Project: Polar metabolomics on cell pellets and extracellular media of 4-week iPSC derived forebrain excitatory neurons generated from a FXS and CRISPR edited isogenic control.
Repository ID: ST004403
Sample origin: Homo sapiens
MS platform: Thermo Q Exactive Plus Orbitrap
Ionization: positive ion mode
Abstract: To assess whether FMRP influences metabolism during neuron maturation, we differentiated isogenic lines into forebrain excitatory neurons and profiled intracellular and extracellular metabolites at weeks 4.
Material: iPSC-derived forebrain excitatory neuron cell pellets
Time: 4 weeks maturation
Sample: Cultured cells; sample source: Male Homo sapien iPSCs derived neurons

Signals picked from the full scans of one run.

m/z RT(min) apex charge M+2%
72.081 14.05 4.0e6 - -
130.159 14.07 1.6e6 - -
88.076 14.12 6.2e6 - -
74.097 14.17 9.4e6 - -
72.081 14.17 4.2e6 - -
87.092 14.29 1.2e6 - -
116.071 14.39 4.2e6 - -
100.113 14.41 1.3e6 - -
171.149 14.43 4.2e6 - -
87.092 14.46 1.3e6 - -
72.081 14.53 4.9e6 - -
88.076 14.68 6.3e6 - -
87.092 14.68 1.2e6 - -
116.071 14.70 4.0e6 - -
111.092 14.72 2.3e6 - -
130.159 14.72 1.8e6 - -
88.076 14.82 7.0e6 - -
171.149 14.82 4.4e6 - -
100.113 14.82 1.3e6 - -
87.092 15.21 1.3e6 - -
72.081 15.25 5.3e6 - -
74.097 15.28 1.1e7 - -
88.076 15.28 6.9e6 - -
113.108 15.28 4.8e6 - -
171.149 15.28 4.2e6 - -
111.092 15.28 2.4e6 - -
130.159 15.28 1.9e6 - -
100.113 15.28 1.4e6 - -
158.165 15.52 6.9e6 1 -
100.113 15.54 1.3e6 - -
111.092 15.69 1.9e6 - -
74.097 15.74 8.5e6 - -
111.092 15.78 2.1e6 - -
132.077 15.93 9.7e6 1 -
116.071 15.93 7.0e6 - -
184.073 15.93 3.7e6 - -
131.118 15.93 1.3e6 - -
74.097 15.95 1.1e7 - -
111.092 15.95 2.5e6 - -
130.159 15.95 1.8e6 - -
171.149 15.98 4.4e6 - -
100.113 15.98 1.3e6 - -
72.082 16.10 7.2e6 - -
88.076 16.10 6.6e6 - -
74.097 16.12 1.2e7 - -
116.071 16.12 5.4e6 - -
171.149 16.12 4.4e6 - -
116.071 16.34 4.0e6 - -
111.092 16.34 2.5e6 - -
130.159 16.34 1.9e6 - -
